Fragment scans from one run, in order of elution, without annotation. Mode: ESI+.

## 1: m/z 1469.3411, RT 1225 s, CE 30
ProductMz | 1394.8855 | 1328.3762 | 1309.9280 | 1218.8700 | 1153.5889 | 1119.8286 | 1053.5388 | 969.1406 | 947.4656 | 910.1683 | 706.4258 | 659.1207 | 658.9449 | 598.0621 | 595.2823 | 573.2593 | 513.9637 | 511.7553 | 486.2792 | 471.9825 | 451.0555 | 406.2129 | 375.7503 | 364.9672 | 356.7097 | 311.2238 | 303.1698 | 296.0433 | 288.9803 | 242.0772 | 218.0199 | 201.9677 | 184.0704 | 183.8274 | 167.0478 | 155.1451
Relative intensity | 82 | 87 | 85 | 91 | 89 | 81 | 81 | 80 | 96 | 92 | 97 | 87 | 81 | 82 | 79 | 79 | 92 | 85 | 84 | 100 | 99 | 83 | 80 | 84 | 79 | 87 | 98 | 88 | 89 | 86 | 85 | 85 | 80 | 89 | 79 | 79

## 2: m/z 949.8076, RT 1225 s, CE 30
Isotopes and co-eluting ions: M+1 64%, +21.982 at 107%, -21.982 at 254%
ProductMz | 557.7506 | 210.0442 | 196.8893 | 190.8587
Relative intensity | 100 | 76 | 94 | 84

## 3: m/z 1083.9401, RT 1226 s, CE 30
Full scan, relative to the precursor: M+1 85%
ProductMz | 658.5544 | 589.5535 | 310.3112 | 307.3001 | 130.8815 | 121.1012
Relative intensity | 34 | 39 | 100 | 59 | 17 | 29

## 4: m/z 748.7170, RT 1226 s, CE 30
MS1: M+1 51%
ProductMz | 568.1382 | 148.7029 | 147.6225 | 88.1116
Relative intensity | 100 | 80 | 82 | 87

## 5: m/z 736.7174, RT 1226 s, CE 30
ProductMz | 611.8575 | 590.5179 | 497.1369 | 343.2531 | 314.9424 | 285.0961 | 88.1120
Relative intensity | 46 | 41 | 43 | 42 | 39 | 37 | 100

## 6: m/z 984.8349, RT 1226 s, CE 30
ProductMz | 577.5537 | 532.7440 | 505.3936 | 428.2196 | 390.9522 | 310.3104 | 273.8445 | 182.1556 | 112.9982
Relative intensity | 100 | 9 | 9 | 7 | 8 | 77 | 8 | 8 | 9

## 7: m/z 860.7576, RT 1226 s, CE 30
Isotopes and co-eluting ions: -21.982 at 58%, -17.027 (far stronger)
ProductMz | 656.7673 | 495.1637 | 441.6712 | 251.8170 | 184.0749 | 109.1011 | 107.0863
Relative intensity | 84 | 73 | 89 | 76 | 71 | 100 | 95

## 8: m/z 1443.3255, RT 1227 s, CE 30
ProductMz | 828.0219 | 508.3792 | 184.0725 | 178.4342
Relative intensity | 86 | 100 | 84 | 85

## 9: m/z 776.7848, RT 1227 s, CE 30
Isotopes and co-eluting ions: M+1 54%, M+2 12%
ProductMz | 133.0858 | 102.1274 | 89.0597 | 88.1121
Relative intensity | 3 | 100 | 2 | 3

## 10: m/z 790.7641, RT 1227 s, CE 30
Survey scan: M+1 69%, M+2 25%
ProductMz | 184.0729 | 102.1276 | 89.0595 | 88.1118
Relative intensity | 2 | 2 | 3 | 100

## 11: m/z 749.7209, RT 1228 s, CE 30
ProductMz | 603.8788 | 370.0252 | 225.5152 | 128.3084 | 95.5703 | 88.1119
Relative intensity | 5 | 5 | 4 | 5 | 5 | 100

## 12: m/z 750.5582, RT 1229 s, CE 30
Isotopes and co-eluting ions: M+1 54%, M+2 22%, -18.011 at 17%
ProductMz | 558.4426 | 513.6249 | 353.7176 | 156.9846 | 103.0094 | 88.1119
Relative intensity | 2 | 2 | 2 | 2 | 2 | 100

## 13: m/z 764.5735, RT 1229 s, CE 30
ProductMz | 573.7784 | 102.1275 | 88.1118 | 85.5892
Relative intensity | 2 | 100 | 39 | 2

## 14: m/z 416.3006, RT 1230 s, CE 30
ProductMz | 265.2509 | 102.1270 | 88.1117 | 67.0426
Relative intensity | 15 | 64 | 100 | 13

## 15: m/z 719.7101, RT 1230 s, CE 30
ProductMz | 545.7141 | 111.1173 | 97.1012 | 88.1123 | 75.9054
Relative intensity | 79 | 94 | 86 | 100 | 62

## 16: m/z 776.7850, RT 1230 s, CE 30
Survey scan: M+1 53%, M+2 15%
ProductMz | 102.1272 | 89.1151 | 88.1119
Relative intensity | 4 | 9 | 100

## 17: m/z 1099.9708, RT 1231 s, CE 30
ProductMz | 1018.4782 | 592.5718 | 591.5699 | 453.1501 | 310.3106 | 218.9418
Relative intensity | 12 | 17 | 100 | 11 | 49 | 11

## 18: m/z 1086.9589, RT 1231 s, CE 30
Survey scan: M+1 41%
ProductMz | 1070.1610 | 964.2683 | 862.0463 | 831.3507 | 699.7405 | 592.5654 | 591.5692 | 503.0260 | 479.8037 | 420.3190 | 330.1358 | 310.3118 | 266.0245
Relative intensity | 49 | 47 | 50 | 43 | 48 | 67 | 100 | 51 | 50 | 40 | 63 | 62 | 40

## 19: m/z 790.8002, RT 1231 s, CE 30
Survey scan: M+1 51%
ProductMz | 102.1275 | 88.1118
Relative intensity | 100 | 5

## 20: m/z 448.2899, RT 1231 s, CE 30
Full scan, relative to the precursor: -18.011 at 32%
ProductMz | 403.4348 | 391.8278 | 102.1276 | 88.1119
Relative intensity | 10 | 10 | 27 | 100

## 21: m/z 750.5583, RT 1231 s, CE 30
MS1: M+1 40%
ProductMz | 133.0104 | 98.0602 | 89.1155 | 88.1118
Relative intensity | 3 | 4 | 14 | 100

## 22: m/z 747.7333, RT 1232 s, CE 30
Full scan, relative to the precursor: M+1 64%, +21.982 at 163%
ProductMz | 449.7312 | 133.0860 | 89.0597 | 79.0305
Relative intensity | 57 | 100 | 71 | 46

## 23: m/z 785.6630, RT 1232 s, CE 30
ProductMz | 785.6608 | 385.2962 | 217.1922 | 184.0730 | 90.9051
Relative intensity | 100 | 15 | 16 | 18 | 14

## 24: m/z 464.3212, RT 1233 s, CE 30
ProductMz | 102.1275 | 88.1117 | 74.0962 | 68.7317 | 52.8259
Relative intensity | 25 | 62 | 100 | 9 | 10

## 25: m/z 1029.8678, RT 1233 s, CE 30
ProductMz | 936.0004 | 802.6239 | 774.2268 | 743.5140 | 660.1700 | 616.6235 | 593.5002 | 590.3777 | 585.8192 | 553.6689 | 518.9792 | 487.9300 | 486.0110 | 421.4688 | 404.2542 | 344.6698 | 330.8532 | 324.2202 | 323.9430 | 314.6752 | 276.7155 | 263.8874 | 232.8192 | 220.8099 | 177.1017 | 173.7853 | 171.0421 | 170.7872 | 168.1875 | 145.1047 | 144.1873 | 135.8463 | 132.9029 | 124.8509 | 118.8919 | 115.9398
Relative intensity | 75 | 72 | 100 | 74 | 72 | 74 | 71 | 82 | 72 | 90 | 77 | 73 | 73 | 77 | 79 | 75 | 69 | 85 | 78 | 69 | 79 | 70 | 72 | 92 | 74 | 73 | 71 | 76 | 70 | 78 | 75 | 76 | 74 | 79 | 73 | 73

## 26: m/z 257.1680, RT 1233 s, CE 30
ProductMz | 257.1672 | 127.3436 | 83.5954 | 75.4391
Relative intensity | 100 | 11 | 11 | 11

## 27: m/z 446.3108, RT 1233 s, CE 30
ProductMz | 102.1277 | 88.1118 | 77.3489 | 63.8404 | 55.4799 | 52.4483
Relative intensity | 52 | 100 | 10 | 10 | 9 | 10

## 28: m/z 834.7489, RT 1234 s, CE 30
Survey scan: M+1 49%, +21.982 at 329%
ProductMz | 538.4812 | 382.7521 | 219.4415
Relative intensity | 100 | 83 | 79

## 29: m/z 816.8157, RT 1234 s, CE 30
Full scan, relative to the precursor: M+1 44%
ProductMz | 440.3623 | 306.6893 | 277.0146 | 184.0756 | 109.1012 | 102.1277
Relative intensity | 30 | 28 | 30 | 38 | 32 | 100

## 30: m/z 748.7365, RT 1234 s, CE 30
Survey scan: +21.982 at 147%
ProductMz | 379.2595 | 327.4044 | 122.1282 | 112.0740
Relative intensity | 99 | 100 | 99 | 89

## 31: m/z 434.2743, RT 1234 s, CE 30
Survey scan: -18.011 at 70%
ProductMz | 326.8499 | 316.6997 | 102.1280 | 88.1118
Relative intensity | 15 | 16 | 25 | 100

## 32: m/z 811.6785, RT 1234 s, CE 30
ProductMz | 811.6759 | 770.9651 | 543.4341 | 103.7386 | 101.2627 | 90.1875
Relative intensity | 100 | 6 | 7 | 5 | 5 | 6

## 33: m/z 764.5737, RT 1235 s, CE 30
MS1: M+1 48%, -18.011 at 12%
ProductMz | 102.1275 | 88.1121
Relative intensity | 100 | 7

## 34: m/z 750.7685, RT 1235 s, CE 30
ProductMz | 102.1274 | 90.9457 | 88.1119
Relative intensity | 3 | 2 | 100

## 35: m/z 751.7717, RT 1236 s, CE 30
ProductMz | 585.0539 | 171.8818 | 104.8980 | 102.1276 | 89.1153 | 88.1119
Relative intensity | 4 | 4 | 4 | 4 | 11 | 100

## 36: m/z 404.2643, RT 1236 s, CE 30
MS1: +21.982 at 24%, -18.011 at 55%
ProductMz | 201.0546 | 185.1288 | 102.1278 | 88.1118
Relative intensity | 11 | 11 | 28 | 100

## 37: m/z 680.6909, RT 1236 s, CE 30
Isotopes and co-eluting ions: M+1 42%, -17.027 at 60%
ProductMz | 504.1302 | 448.6542 | 102.1277 | 88.1120
Relative intensity | 43 | 42 | 42 | 100

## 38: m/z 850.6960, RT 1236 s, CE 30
ProductMz | 850.6977 | 563.5038 | 338.9143 | 250.2530
Relative intensity | 100 | 11 | 9 | 12

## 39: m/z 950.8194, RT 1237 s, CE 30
ProductMz | 724.6521 | 651.5323 | 629.5403 | 627.5243 | 626.5240 | 253.1896 | 121.1011 | 119.0853 | 110.1035 | 109.1018 | 107.0853
Relative intensity | 54 | 52 | 62 | 100 | 83 | 44 | 70 | 58 | 44 | 49 | 70

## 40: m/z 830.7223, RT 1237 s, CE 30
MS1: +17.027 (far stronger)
ProductMz | 575.4999 | 563.5063 | 547.4724 | 545.4575 | 334.7725 | 250.2528 | 213.1263 | 135.1166 | 103.9923 | 95.0856
Relative intensity | 100 | 72 | 58 | 93 | 54 | 82 | 51 | 60 | 48 | 70

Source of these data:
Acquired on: Thermo Orbitrap ID-X Tribrid
Study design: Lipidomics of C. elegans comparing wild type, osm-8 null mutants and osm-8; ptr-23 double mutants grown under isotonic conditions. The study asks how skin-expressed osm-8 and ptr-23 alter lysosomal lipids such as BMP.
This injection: run type: pooled QC; method: positive mode lipidomics, C18; material: Worms; chromatography: Reversed phase; Thermo Accucore Vanquish C18+ UHPLC (100 x 2.1mm, 1.5um)
Data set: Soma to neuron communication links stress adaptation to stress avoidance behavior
